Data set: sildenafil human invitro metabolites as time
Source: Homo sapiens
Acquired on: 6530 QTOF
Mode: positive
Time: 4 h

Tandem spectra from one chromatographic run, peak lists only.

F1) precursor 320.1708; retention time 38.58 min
mass:100.0493 RelativeIntensity:24 / mass:100.1202 RelativeIntensity:5 / mass:102.0527 RelativeIntensity:5 / mass:111.8764 RelativeIntensity:5 / mass:114.9507 RelativeIntensity:21 / mass:118.8897 RelativeIntensity:7 / mass:118.9698 RelativeIntensity:5 / mass:120.0305 RelativeIntensity:10 / mass:122.0016 RelativeIntensity:5 / mass:141.1430 RelativeIntensity:5 / mass:142.0699 RelativeIntensity:5 / mass:151.0093 RelativeIntensity:4 / mass:171.0582 RelativeIntensity:6 / mass:172.9261 RelativeIntensity:28 / mass:182.9326 RelativeIntensity:4 / mass:184.0026 RelativeIntensity:4 / mass:184.8939 RelativeIntensity:17 / mass:186.9070 RelativeIntensity:15 / mass:187.0603 RelativeIntensity:7 / mass:188.9209 RelativeIntensity:44 / mass:188.9848 RelativeIntensity:8 / mass:202.9105 RelativeIntensity:100 / mass:203.1417 RelativeIntensity:4 / mass:223.9951 RelativeIntensity:4 / mass:240.8316 RelativeIntensity:25 / mass:241.1810 RelativeIntensity:5 / mass:243.0265 RelativeIntensity:4 / mass:274.8344 RelativeIntensity:17

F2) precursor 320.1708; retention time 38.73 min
mass:112.8967 RelativeIntensity:44 / mass:115.0175 RelativeIntensity:13 / mass:128.9718 RelativeIntensity:6 / mass:140.9582 RelativeIntensity:58 / mass:146.1437 RelativeIntensity:8 / mass:172.9298 RelativeIntensity:24 / mass:173.7878 RelativeIntensity:12 / mass:174.8630 RelativeIntensity:13 / mass:179.1066 RelativeIntensity:6 / mass:181.9290 RelativeIntensity:15 / mass:184.8988 RelativeIntensity:73 / mass:185.9901 RelativeIntensity:73 / mass:186.0901 RelativeIntensity:9 / mass:186.9124 RelativeIntensity:48 / mass:187.8440 RelativeIntensity:7 / mass:202.9082 RelativeIntensity:100 / mass:203.0312 RelativeIntensity:7 / mass:204.7576 RelativeIntensity:18 / mass:208.8721 RelativeIntensity:9 / mass:212.8512 RelativeIntensity:10 / mass:220.9179 RelativeIntensity:26 / mass:222.7812 RelativeIntensity:8 / mass:232.2522 RelativeIntensity:7 / mass:244.8768 RelativeIntensity:25 / mass:263.2904 RelativeIntensity:6 / mass:272.1819 RelativeIntensity:7 / mass:286.0535 RelativeIntensity:11

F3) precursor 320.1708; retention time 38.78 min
mass:100.0436 RelativeIntensity:5 / mass:100.0674 RelativeIntensity:3 / mass:121.1256 RelativeIntensity:2 / mass:127.0689 RelativeIntensity:2 / mass:128.8689 RelativeIntensity:5 / mass:132.0057 RelativeIntensity:2 / mass:134.9141 RelativeIntensity:5 / mass:143.9641 RelativeIntensity:2 / mass:144.9126 RelativeIntensity:20 / mass:149.1219 RelativeIntensity:2 / mass:149.1555 RelativeIntensity:3 / mass:150.0741 RelativeIntensity:9 / mass:156.1961 RelativeIntensity:3 / mass:160.9067 RelativeIntensity:3 / mass:162.8315 RelativeIntensity:5 / mass:164.9372 RelativeIntensity:8 / mass:182.9120 RelativeIntensity:17 / mass:188.9298 RelativeIntensity:5 / mass:200.1582 RelativeIntensity:4 / mass:202.9062 RelativeIntensity:100 / mass:203.0821 RelativeIntensity:4 / mass:203.1883 RelativeIntensity:2 / mass:220.9215 RelativeIntensity:8 / mass:221.9922 RelativeIntensity:7 / mass:234.8300 RelativeIntensity:3 / mass:244.8789 RelativeIntensity:3 / mass:256.8270 RelativeIntensity:7 / mass:269.2477 RelativeIntensity:2

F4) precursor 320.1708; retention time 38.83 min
mass:100.8776 RelativeIntensity:6 / mass:101.0242 RelativeIntensity:5 / mass:116.9592 RelativeIntensity:9 / mass:126.0682 RelativeIntensity:13 / mass:128.9377 RelativeIntensity:20 / mass:133.9211 RelativeIntensity:15 / mass:133.9545 RelativeIntensity:6 / mass:139.1506 RelativeIntensity:5 / mass:149.9334 RelativeIntensity:8 / mass:150.0807 RelativeIntensity:6 / mass:159.8936 RelativeIntensity:33 / mass:160.9141 RelativeIntensity:47 / mass:160.9734 RelativeIntensity:7 / mass:180.8924 RelativeIntensity:19 / mass:186.9263 RelativeIntensity:14 / mass:200.9261 RelativeIntensity:20 / mass:202.9067 RelativeIntensity:100 / mass:203.9036 RelativeIntensity:25 / mass:204.9198 RelativeIntensity:6 / mass:220.9177 RelativeIntensity:55 / mass:220.9635 RelativeIntensity:9 / mass:242.2863 RelativeIntensity:4 / mass:257.0552 RelativeIntensity:9 / mass:258.2411 RelativeIntensity:5 / mass:259.9822 RelativeIntensity:8 / mass:273.1225 RelativeIntensity:5 / mass:280.7722 RelativeIntensity:4 / mass:315.7756 RelativeIntensity:5

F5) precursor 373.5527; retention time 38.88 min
mass:108.0395 RelativeIntensity:74 / mass:111.0409 RelativeIntensity:10 / mass:111.0681 RelativeIntensity:6 / mass:127.0160 RelativeIntensity:29 / mass:129.8736 RelativeIntensity:7 / mass:129.8930 RelativeIntensity:7 / mass:134.9108 RelativeIntensity:14 / mass:136.0596 RelativeIntensity:100 / mass:136.9986 RelativeIntensity:57 / mass:137.0601 RelativeIntensity:60 / mass:137.1397 RelativeIntensity:7 / mass:137.8726 RelativeIntensity:8 / mass:144.9246 RelativeIntensity:11 / mass:148.8768 RelativeIntensity:7 / mass:192.8826 RelativeIntensity:11 / mass:200.9078 RelativeIntensity:6 / mass:212.8448 RelativeIntensity:13 / mass:212.8817 RelativeIntensity:12 / mass:234.9075 RelativeIntensity:10 / mass:244.9400 RelativeIntensity:25 / mass:256.8364 RelativeIntensity:13 / mass:258.8519 RelativeIntensity:21 / mass:274.8217 RelativeIntensity:64 / mass:276.8275 RelativeIntensity:25 / mass:280.8633 RelativeIntensity:11 / mass:292.8510 RelativeIntensity:11 / mass:300.8659 RelativeIntensity:32 / mass:358.1504 RelativeIntensity:7

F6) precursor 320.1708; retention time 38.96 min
mass:100.9216 RelativeIntensity:11 / mass:140.9540 RelativeIntensity:18 / mass:141.9616 RelativeIntensity:8 / mass:148.8320 RelativeIntensity:22 / mass:148.8913 RelativeIntensity:7 / mass:149.9952 RelativeIntensity:9 / mass:150.8982 RelativeIntensity:16 / mass:168.8986 RelativeIntensity:14 / mass:182.9400 RelativeIntensity:44 / mass:188.9069 RelativeIntensity:100 / mass:202.9169 RelativeIntensity:57 / mass:203.1087 RelativeIntensity:10 / mass:204.8441 RelativeIntensity:14 / mass:210.9158 RelativeIntensity:14 / mass:214.8295 RelativeIntensity:7 / mass:215.8627 RelativeIntensity:19 / mass:216.1517 RelativeIntensity:12 / mass:220.9133 RelativeIntensity:32 / mass:220.9706 RelativeIntensity:12 / mass:231.8649 RelativeIntensity:43 / mass:310.1954 RelativeIntensity:5

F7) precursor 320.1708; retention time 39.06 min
mass:112.8658 RelativeIntensity:8 / mass:112.9610 RelativeIntensity:35 / mass:129.0041 RelativeIntensity:14 / mass:135.0892 RelativeIntensity:75 / mass:140.9559 RelativeIntensity:12 / mass:143.1677 RelativeIntensity:11 / mass:146.0400 RelativeIntensity:7 / mass:154.8896 RelativeIntensity:42 / mass:161.8934 RelativeIntensity:12 / mass:164.8829 RelativeIntensity:22 / mass:164.9502 RelativeIntensity:6 / mass:167.8288 RelativeIntensity:10 / mass:170.8901 RelativeIntensity:41 / mass:172.8704 RelativeIntensity:14 / mass:184.8971 RelativeIntensity:38 / mass:184.9514 RelativeIntensity:34 / mass:186.9172 RelativeIntensity:9 / mass:200.8180 RelativeIntensity:22 / mass:201.0586 RelativeIntensity:8 / mass:202.9080 RelativeIntensity:55 / mass:212.8284 RelativeIntensity:9 / mass:220.9201 RelativeIntensity:100 / mass:226.8690 RelativeIntensity:31 / mass:226.9412 RelativeIntensity:8 / mass:253.8900 RelativeIntensity:7 / mass:262.8643 RelativeIntensity:10 / mass:263.1848 RelativeIntensity:20 / mass:276.8368 RelativeIntensity:8

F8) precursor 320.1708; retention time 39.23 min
mass:100.0490 RelativeIntensity:5 / mass:100.9558 RelativeIntensity:17 / mass:100.9882 RelativeIntensity:37 / mass:101.1163 RelativeIntensity:4 / mass:113.0919 RelativeIntensity:24 / mass:119.0859 RelativeIntensity:18 / mass:124.0748 RelativeIntensity:21 / mass:132.8957 RelativeIntensity:11 / mass:136.0562 RelativeIntensity:15 / mass:142.1240 RelativeIntensity:3 / mass:161.8679 RelativeIntensity:5 / mass:162.8990 RelativeIntensity:21 / mass:168.9087 RelativeIntensity:27 / mass:176.0226 RelativeIntensity:5 / mass:184.8941 RelativeIntensity:17 / mass:186.8929 RelativeIntensity:24 / mass:200.9263 RelativeIntensity:10 / mass:200.9720 RelativeIntensity:5 / mass:202.9044 RelativeIntensity:100 / mass:208.0634 RelativeIntensity:3 / mass:220.9201 RelativeIntensity:31 / mass:228.0965 RelativeIntensity:3 / mass:280.3215 RelativeIntensity:4 / mass:301.9034 RelativeIntensity:4 / mass:314.1501 RelativeIntensity:3

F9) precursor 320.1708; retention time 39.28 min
mass:113.9026 RelativeIntensity:10 / mass:122.9517 RelativeIntensity:3 / mass:124.0833 RelativeIntensity:3 / mass:134.9085 RelativeIntensity:21 / mass:135.0671 RelativeIntensity:23 / mass:140.9153 RelativeIntensity:4 / mass:146.9344 RelativeIntensity:3 / mass:148.9406 RelativeIntensity:22 / mass:153.0177 RelativeIntensity:13 / mass:154.9052 RelativeIntensity:3 / mass:156.8786 RelativeIntensity:17 / mass:158.9177 RelativeIntensity:8 / mass:174.8608 RelativeIntensity:27 / mass:177.9819 RelativeIntensity:3 / mass:186.9100 RelativeIntensity:3 / mass:190.8652 RelativeIntensity:7 / mass:194.9722 RelativeIntensity:3 / mass:202.0779 RelativeIntensity:3 / mass:202.9068 RelativeIntensity:100 / mass:202.9795 RelativeIntensity:7 / mass:203.0801 RelativeIntensity:4 / mass:220.9197 RelativeIntensity:3 / mass:220.9642 RelativeIntensity:3 / mass:236.2317 RelativeIntensity:3 / mass:266.2225 RelativeIntensity:3 / mass:306.9875 RelativeIntensity:3

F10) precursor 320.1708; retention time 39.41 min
mass:103.9757 RelativeIntensity:28 / mass:111.8886 RelativeIntensity:19 / mass:111.9122 RelativeIntensity:11 / mass:117.0083 RelativeIntensity:24 / mass:120.9534 RelativeIntensity:51 / mass:123.9218 RelativeIntensity:6 / mass:129.8724 RelativeIntensity:24 / mass:131.0741 RelativeIntensity:9 / mass:131.1326 RelativeIntensity:7 / mass:149.9685 RelativeIntensity:8 / mass:150.8999 RelativeIntensity:100 / mass:151.9917 RelativeIntensity:39 / mass:178.2111 RelativeIntensity:7 / mass:186.9060 RelativeIntensity:34 / mass:190.1188 RelativeIntensity:8 / mass:198.9345 RelativeIntensity:12 / mass:200.9247 RelativeIntensity:54 / mass:201.0455 RelativeIntensity:7 / mass:202.9086 RelativeIntensity:58 / mass:205.1042 RelativeIntensity:6 / mass:218.8717 RelativeIntensity:33 / mass:219.0624 RelativeIntensity:7 / mass:220.9156 RelativeIntensity:31 / mass:230.7410 RelativeIntensity:6 / mass:244.8874 RelativeIntensity:16 / mass:262.7733 RelativeIntensity:10 / mass:282.0893 RelativeIntensity:15 / mass:305.8651 RelativeIntensity:8

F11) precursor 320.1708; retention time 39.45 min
mass:110.9741 RelativeIntensity:5 / mass:114.0954 RelativeIntensity:6 / mass:128.1071 RelativeIntensity:25 / mass:137.9517 RelativeIntensity:6 / mass:140.9600 RelativeIntensity:12 / mass:141.9102 RelativeIntensity:6 / mass:141.9466 RelativeIntensity:4 / mass:144.9183 RelativeIntensity:18 / mass:147.1564 RelativeIntensity:3 / mass:156.9457 RelativeIntensity:12 / mass:161.1658 RelativeIntensity:3 / mass:161.8461 RelativeIntensity:5 / mass:161.8951 RelativeIntensity:15 / mass:170.9726 RelativeIntensity:4 / mass:172.8501 RelativeIntensity:5 / mass:174.9277 RelativeIntensity:33 / mass:184.8946 RelativeIntensity:32 / mass:185.0452 RelativeIntensity:5 / mass:186.8680 RelativeIntensity:15 / mass:202.9072 RelativeIntensity:100 / mass:202.9903 RelativeIntensity:7 / mass:205.2251 RelativeIntensity:7 / mass:209.0038 RelativeIntensity:3 / mass:226.9440 RelativeIntensity:24 / mass:240.8970 RelativeIntensity:8 / mass:266.8301 RelativeIntensity:7 / mass:286.7519 RelativeIntensity:4 / mass:317.8461 RelativeIntensity:3

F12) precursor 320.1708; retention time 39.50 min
mass:110.9716 RelativeIntensity:8 / mass:111.0861 RelativeIntensity:26 / mass:120.9514 RelativeIntensity:100 / mass:121.0826 RelativeIntensity:8 / mass:136.9178 RelativeIntensity:14 / mass:140.9637 RelativeIntensity:43 / mass:144.9218 RelativeIntensity:25 / mass:155.0105 RelativeIntensity:25 / mass:155.0804 RelativeIntensity:29 / mass:168.0065 RelativeIntensity:7 / mass:178.9159 RelativeIntensity:19 / mass:184.8984 RelativeIntensity:21 / mass:200.8794 RelativeIntensity:22 / mass:202.9281 RelativeIntensity:14 / mass:203.1931 RelativeIntensity:19 / mass:210.1224 RelativeIntensity:9 / mass:212.8563 RelativeIntensity:43 / mass:212.8894 RelativeIntensity:9 / mass:215.7639 RelativeIntensity:8 / mass:223.9871 RelativeIntensity:7 / mass:230.0595 RelativeIntensity:8 / mass:249.7926 RelativeIntensity:7 / mass:309.3085 RelativeIntensity:7

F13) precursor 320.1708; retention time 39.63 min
mass:116.8656 RelativeIntensity:18 / mass:120.9417 RelativeIntensity:4 / mass:128.9459 RelativeIntensity:6 / mass:129.8723 RelativeIntensity:25 / mass:153.1893 RelativeIntensity:4 / mass:156.8941 RelativeIntensity:20 / mass:160.8956 RelativeIntensity:20 / mass:160.9976 RelativeIntensity:3 / mass:162.9696 RelativeIntensity:5 / mass:168.9076 RelativeIntensity:7 / mass:170.8442 RelativeIntensity:3 / mass:171.1973 RelativeIntensity:4 / mass:186.9145 RelativeIntensity:26 / mass:194.8858 RelativeIntensity:27 / mass:202.9127 RelativeIntensity:100 / mass:203.1148 RelativeIntensity:4 / mass:212.8580 RelativeIntensity:6 / mass:220.9135 RelativeIntensity:11 / mass:225.2831 RelativeIntensity:7 / mass:229.2825 RelativeIntensity:3 / mass:242.8992 RelativeIntensity:13 / mass:244.8939 RelativeIntensity:8 / mass:247.0410 RelativeIntensity:3 / mass:256.8278 RelativeIntensity:20 / mass:274.7997 RelativeIntensity:5 / mass:297.8770 RelativeIntensity:3 / mass:316.1622 RelativeIntensity:4

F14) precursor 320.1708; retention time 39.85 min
mass:112.9203 RelativeIntensity:8 / mass:130.9162 RelativeIntensity:9 / mass:131.0166 RelativeIntensity:34 / mass:147.8319 RelativeIntensity:10 / mass:155.1119 RelativeIntensity:6 / mass:185.1747 RelativeIntensity:6 / mass:186.8561 RelativeIntensity:39 / mass:186.9160 RelativeIntensity:17 / mass:188.9214 RelativeIntensity:63 / mass:190.0621 RelativeIntensity:34 / mass:199.2385 RelativeIntensity:6 / mass:200.8023 RelativeIntensity:7 / mass:202.9093 RelativeIntensity:100 / mass:208.0125 RelativeIntensity:19 / mass:221.8415 RelativeIntensity:6 / mass:224.0434 RelativeIntensity:10 / mass:226.8792 RelativeIntensity:71 / mass:234.9075 RelativeIntensity:11 / mass:234.9310 RelativeIntensity:11 / mass:256.8344 RelativeIntensity:55 / mass:298.6745 RelativeIntensity:10

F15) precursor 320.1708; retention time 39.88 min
mass:112.8955 RelativeIntensity:14 / mass:114.9858 RelativeIntensity:6 / mass:120.9168 RelativeIntensity:72 / mass:128.9159 RelativeIntensity:46 / mass:128.9553 RelativeIntensity:13 / mass:129.8566 RelativeIntensity:22 / mass:135.1650 RelativeIntensity:6 / mass:140.9536 RelativeIntensity:28 / mass:152.9072 RelativeIntensity:5 / mass:160.9009 RelativeIntensity:5 / mass:186.9355 RelativeIntensity:7 / mass:196.8873 RelativeIntensity:5 / mass:199.0297 RelativeIntensity:6 / mass:202.9109 RelativeIntensity:100 / mass:202.9578 RelativeIntensity:15 / mass:203.0224 RelativeIntensity:5 / mass:204.9644 RelativeIntensity:6 / mass:205.0115 RelativeIntensity:7 / mass:220.9480 RelativeIntensity:11 / mass:245.7802 RelativeIntensity:9 / mass:248.0858 RelativeIntensity:8 / mass:276.8481 RelativeIntensity:9 / mass:295.1187 RelativeIntensity:7

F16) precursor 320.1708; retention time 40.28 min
mass:101.0191 RelativeIntensity:7 / mass:111.1375 RelativeIntensity:3 / mass:112.8949 RelativeIntensity:19 / mass:117.0282 RelativeIntensity:23 / mass:127.8608 RelativeIntensity:15 / mass:128.9391 RelativeIntensity:27 / mass:134.8906 RelativeIntensity:10 / mass:142.9903 RelativeIntensity:24 / mass:143.0219 RelativeIntensity:6 / mass:156.9552 RelativeIntensity:8 / mass:158.9238 RelativeIntensity:17 / mass:162.8992 RelativeIntensity:12 / mass:164.8250 RelativeIntensity:13 / mass:176.9147 RelativeIntensity:16 / mass:176.9632 RelativeIntensity:20 / mass:184.8990 RelativeIntensity:11 / mass:186.9027 RelativeIntensity:16 / mass:189.8435 RelativeIntensity:4 / mass:191.8673 RelativeIntensity:3 / mass:194.0224 RelativeIntensity:3 / mass:202.9058 RelativeIntensity:100 / mass:213.8824 RelativeIntensity:4 / mass:238.2226 RelativeIntensity:4 / mass:256.8264 RelativeIntensity:10 / mass:256.8962 RelativeIntensity:5 / mass:272.1870 RelativeIntensity:3 / mass:274.8315 RelativeIntensity:8 / mass:313.7190 RelativeIntensity:3

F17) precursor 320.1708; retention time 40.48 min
mass:100.9639 RelativeIntensity:12 / mass:103.0713 RelativeIntensity:6 / mass:108.0411 RelativeIntensity:10 / mass:123.9409 RelativeIntensity:8 / mass:125.9630 RelativeIntensity:6 / mass:138.0269 RelativeIntensity:7 / mass:138.0500 RelativeIntensity:6 / mass:144.9152 RelativeIntensity:7 / mass:146.9395 RelativeIntensity:11 / mass:155.0886 RelativeIntensity:50 / mass:158.9066 RelativeIntensity:17 / mass:167.2040 RelativeIntensity:9 / mass:174.1838 RelativeIntensity:6 / mass:184.8862 RelativeIntensity:54 / mass:188.9661 RelativeIntensity:16 / mass:198.9741 RelativeIntensity:9 / mass:202.9128 RelativeIntensity:100 / mass:203.0026 RelativeIntensity:6 / mass:211.8028 RelativeIntensity:6 / mass:214.8682 RelativeIntensity:12 / mass:252.7755 RelativeIntensity:21 / mass:256.7343 RelativeIntensity:6 / mass:278.1762 RelativeIntensity:7 / mass:289.1307 RelativeIntensity:6

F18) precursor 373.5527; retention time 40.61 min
mass:104.0285 RelativeIntensity:15 / mass:107.0531 RelativeIntensity:15 / mass:108.0457 RelativeIntensity:60 / mass:109.0402 RelativeIntensity:25 / mass:119.9208 RelativeIntensity:7 / mass:120.0381 RelativeIntensity:17 / mass:120.0822 RelativeIntensity:18 / mass:136.0630 RelativeIntensity:100 / mass:136.1299 RelativeIntensity:12 / mass:136.9211 RelativeIntensity:8 / mass:144.9445 RelativeIntensity:13 / mass:149.0802 RelativeIntensity:18 / mass:149.1345 RelativeIntensity:8 / mass:162.9264 RelativeIntensity:8 / mass:171.0076 RelativeIntensity:91 / mass:178.0670 RelativeIntensity:48 / mass:185.0308 RelativeIntensity:14 / mass:198.8835 RelativeIntensity:52 / mass:210.8727 RelativeIntensity:17 / mass:234.8663 RelativeIntensity:32 / mass:261.8327 RelativeIntensity:14 / mass:269.0337 RelativeIntensity:9 / mass:269.7962 RelativeIntensity:20 / mass:270.2567 RelativeIntensity:8 / mass:277.7707 RelativeIntensity:37 / mass:280.8751 RelativeIntensity:11 / mass:285.8380 RelativeIntensity:51 / mass:357.7447 RelativeIntensity:10

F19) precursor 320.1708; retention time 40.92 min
mass:109.1010 RelativeIntensity:5 / mass:109.8748 RelativeIntensity:35 / mass:112.9004 RelativeIntensity:32 / mass:114.8735 RelativeIntensity:13 / mass:116.0033 RelativeIntensity:30 / mass:131.8949 RelativeIntensity:9 / mass:132.9656 RelativeIntensity:13 / mass:133.0091 RelativeIntensity:5 / mass:136.0489 RelativeIntensity:14 / mass:136.9215 RelativeIntensity:21 / mass:147.8911 RelativeIntensity:10 / mass:149.0177 RelativeIntensity:15 / mass:152.9050 RelativeIntensity:33 / mass:152.9538 RelativeIntensity:6 / mass:158.9443 RelativeIntensity:5 / mass:174.9042 RelativeIntensity:17 / mass:182.9027 RelativeIntensity:21 / mass:182.9386 RelativeIntensity:28 / mass:183.0214 RelativeIntensity:11 / mass:183.8792 RelativeIntensity:37 / mass:188.9036 RelativeIntensity:83 / mass:202.9030 RelativeIntensity:100 / mass:204.8403 RelativeIntensity:53 / mass:213.8604 RelativeIntensity:19 / mass:234.8273 RelativeIntensity:27 / mass:249.3136 RelativeIntensity:6 / mass:265.1654 RelativeIntensity:6 / mass:284.1105 RelativeIntensity:7

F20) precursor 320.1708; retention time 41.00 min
mass:101.9458 RelativeIntensity:27 / mass:111.8865 RelativeIntensity:20 / mass:113.8650 RelativeIntensity:22 / mass:114.9551 RelativeIntensity:21 / mass:121.8373 RelativeIntensity:6 / mass:121.9631 RelativeIntensity:69 / mass:136.1017 RelativeIntensity:4 / mass:140.0485 RelativeIntensity:31 / mass:140.9006 RelativeIntensity:17 / mass:144.8799 RelativeIntensity:5 / mass:148.8287 RelativeIntensity:8 / mass:184.8951 RelativeIntensity:56 / mass:186.2395 RelativeIntensity:3 / mass:188.9207 RelativeIntensity:18 / mass:189.1348 RelativeIntensity:3 / mass:202.9044 RelativeIntensity:100 / mass:203.0907 RelativeIntensity:5 / mass:213.8810 RelativeIntensity:14 / mass:232.8371 RelativeIntensity:4 / mass:251.1881 RelativeIntensity:3 / mass:282.7532 RelativeIntensity:3 / mass:312.3568 RelativeIntensity:4

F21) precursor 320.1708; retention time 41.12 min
mass:111.0426 RelativeIntensity:11 / mass:118.9153 RelativeIntensity:19 / mass:128.9418 RelativeIntensity:22 / mass:136.8965 RelativeIntensity:5 / mass:138.9380 RelativeIntensity:56 / mass:139.0071 RelativeIntensity:8 / mass:141.8866 RelativeIntensity:11 / mass:149.8294 RelativeIntensity:5 / mass:151.1904 RelativeIntensity:10 / mass:156.8901 RelativeIntensity:11 / mass:159.0480 RelativeIntensity:14 / mass:172.8602 RelativeIntensity:9 / mass:182.9099 RelativeIntensity:12 / mass:190.8476 RelativeIntensity:6 / mass:202.9029 RelativeIntensity:100 / mass:207.1186 RelativeIntensity:15 / mass:215.1148 RelativeIntensity:10 / mass:223.2520 RelativeIntensity:5 / mass:243.2675 RelativeIntensity:11 / mass:256.8291 RelativeIntensity:8 / mass:297.2549 RelativeIntensity:5 / mass:318.1196 RelativeIntensity:6

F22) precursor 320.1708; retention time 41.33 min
mass:100.0523 RelativeIntensity:26 / mass:120.9509 RelativeIntensity:35 / mass:130.8917 RelativeIntensity:13 / mass:143.1701 RelativeIntensity:16 / mass:144.9049 RelativeIntensity:24 / mass:158.8977 RelativeIntensity:24 / mass:162.9038 RelativeIntensity:6 / mass:163.9214 RelativeIntensity:21 / mass:181.2039 RelativeIntensity:5 / mass:184.9012 RelativeIntensity:100 / mass:189.1965 RelativeIntensity:5 / mass:200.9694 RelativeIntensity:26 / mass:202.9088 RelativeIntensity:43 / mass:220.9060 RelativeIntensity:10 / mass:224.1068 RelativeIntensity:5 / mass:242.0102 RelativeIntensity:7 / mass:262.1116 RelativeIntensity:5 / mass:264.8978 RelativeIntensity:6 / mass:304.8248 RelativeIntensity:5 / mass:304.9031 RelativeIntensity:5

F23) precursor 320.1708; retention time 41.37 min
mass:100.0549 RelativeIntensity:16 / mass:103.0149 RelativeIntensity:25 / mass:103.0902 RelativeIntensity:7 / mass:119.0492 RelativeIntensity:23 / mass:120.9520 RelativeIntensity:35 / mass:130.0737 RelativeIntensity:10 / mass:135.0319 RelativeIntensity:6 / mass:137.9768 RelativeIntensity:17 / mass:140.9174 RelativeIntensity:44 / mass:156.9133 RelativeIntensity:38 / mass:158.0830 RelativeIntensity:100 / mass:168.9055 RelativeIntensity:12 / mass:202.9035 RelativeIntensity:44 / mass:203.0978 RelativeIntensity:10 / mass:231.8607 RelativeIntensity:37 / mass:238.8778 RelativeIntensity:21 / mass:247.7906 RelativeIntensity:19 / mass:263.2219 RelativeIntensity:10 / mass:269.8856 RelativeIntensity:5 / mass:270.0003 RelativeIntensity:6 / mass:276.9198 RelativeIntensity:7 / mass:284.9265 RelativeIntensity:12

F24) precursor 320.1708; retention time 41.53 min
mass:101.0933 RelativeIntensity:6 / mass:122.9456 RelativeIntensity:6 / mass:124.9583 RelativeIntensity:22 / mass:126.1601 RelativeIntensity:5 / mass:131.0468 RelativeIntensity:26 / mass:140.9086 RelativeIntensity:38 / mass:140.9335 RelativeIntensity:25 / mass:144.9071 RelativeIntensity:37 / mass:145.1025 RelativeIntensity:5 / mass:158.8974 RelativeIntensity:21 / mass:159.8887 RelativeIntensity:33 / mass:164.8604 RelativeIntensity:8 / mass:165.1339 RelativeIntensity:10 / mass:172.9996 RelativeIntensity:6 / mass:185.8023 RelativeIntensity:5 / mass:188.9273 RelativeIntensity:11 / mass:190.9810 RelativeIntensity:8 / mass:192.8624 RelativeIntensity:10 / mass:202.9027 RelativeIntensity:100 / mass:203.8377 RelativeIntensity:16 / mass:216.8753 RelativeIntensity:32 / mass:222.0207 RelativeIntensity:5 / mass:227.8746 RelativeIntensity:10 / mass:259.3166 RelativeIntensity:6 / mass:287.7207 RelativeIntensity:9

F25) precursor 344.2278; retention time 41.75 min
mass:103.9828 RelativeIntensity:51 / mass:105.9800 RelativeIntensity:7 / mass:128.8720 RelativeIntensity:22 / mass:130.9030 RelativeIntensity:5 / mass:146.9240 RelativeIntensity:8 / mass:148.0684 RelativeIntensity:22 / mass:162.9038 RelativeIntensity:23 / mass:164.8701 RelativeIntensity:45 / mass:178.9388 RelativeIntensity:36 / mass:178.9837 RelativeIntensity:8 / mass:194.8978 RelativeIntensity:14 / mass:210.9080 RelativeIntensity:54 / mass:213.8568 RelativeIntensity:20 / mass:222.8649 RelativeIntensity:19 / mass:224.7996 RelativeIntensity:6 / mass:231.8590 RelativeIntensity:18 / mass:242.8855 RelativeIntensity:100 / mass:273.8057 RelativeIntensity:5 / mass:280.0517 RelativeIntensity:5 / mass:298.1258 RelativeIntensity:8 / mass:336.1369 RelativeIntensity:8

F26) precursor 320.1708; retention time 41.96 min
mass:100.0431 RelativeIntensity:9 / mass:113.8892 RelativeIntensity:13 / mass:115.9491 RelativeIntensity:8 / mass:133.1130 RelativeIntensity:5 / mass:140.9732 RelativeIntensity:13 / mass:149.0187 RelativeIntensity:24 / mass:151.0290 RelativeIntensity:12 / mass:157.8777 RelativeIntensity:17 / mass:158.9342 RelativeIntensity:20 / mass:172.8621 RelativeIntensity:24 / mass:175.1977 RelativeIntensity:6 / mass:185.1644 RelativeIntensity:5 / mass:188.8969 RelativeIntensity:100 / mass:202.8982 RelativeIntensity:65 / mass:215.8764 RelativeIntensity:24 / mass:219.0537 RelativeIntensity:7 / mass:223.0875 RelativeIntensity:37 / mass:224.9474 RelativeIntensity:5 / mass:233.0793 RelativeIntensity:7 / mass:242.2685 RelativeIntensity:6 / mass:303.9759 RelativeIntensity:6

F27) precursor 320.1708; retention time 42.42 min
mass:111.0981 RelativeIntensity:17 / mass:113.0296 RelativeIntensity:6 / mass:119.0503 RelativeIntensity:16 / mass:124.1420 RelativeIntensity:6 / mass:127.9464 RelativeIntensity:5 / mass:130.8839 RelativeIntensity:8 / mass:140.9171 RelativeIntensity:34 / mass:140.9798 RelativeIntensity:6 / mass:146.0472 RelativeIntensity:25 / mass:147.9482 RelativeIntensity:6 / mass:152.9043 RelativeIntensity:59 / mass:169.0174 RelativeIntensity:7 / mass:169.0395 RelativeIntensity:7 / mass:174.8703 RelativeIntensity:41 / mass:183.1798 RelativeIntensity:9 / mass:190.1329 RelativeIntensity:13 / mass:202.9131 RelativeIntensity:100 / mass:216.9286 RelativeIntensity:26 / mass:220.9291 RelativeIntensity:14 / mass:229.0831 RelativeIntensity:6 / mass:255.1969 RelativeIntensity:10 / mass:256.8384 RelativeIntensity:29 / mass:303.9359 RelativeIntensity:7

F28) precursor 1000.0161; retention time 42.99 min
mass:220.1777 RelativeIntensity:23 / mass:241.2360 RelativeIntensity:18 / mass:273.7488 RelativeIntensity:30 / mass:273.8230 RelativeIntensity:38 / mass:275.7779 RelativeIntensity:18 / mass:374.2417 RelativeIntensity:15 / mass:375.6993 RelativeIntensity:27 / mass:387.9160 RelativeIntensity:19 / mass:389.6636 RelativeIntensity:18 / mass:400.4723 RelativeIntensity:18 / mass:431.0102 RelativeIntensity:22 / mass:434.1799 RelativeIntensity:100 / mass:468.3949 RelativeIntensity:38 / mass:515.5147 RelativeIntensity:15 / mass:536.5844 RelativeIntensity:18 / mass:620.9417 RelativeIntensity:16 / mass:664.5541 RelativeIntensity:15 / mass:728.5697 RelativeIntensity:66 / mass:728.7048 RelativeIntensity:21 / mass:741.1899 RelativeIntensity:25 / mass:752.0215 RelativeIntensity:18 / mass:752.5402 RelativeIntensity:18 / mass:757.8883 RelativeIntensity:18 / mass:762.8448 RelativeIntensity:18 / mass:793.4389 RelativeIntensity:18 / mass:891.2722 RelativeIntensity:18 / mass:988.3021 RelativeIntensity:24 / mass:989.8174 RelativeIntensity:16
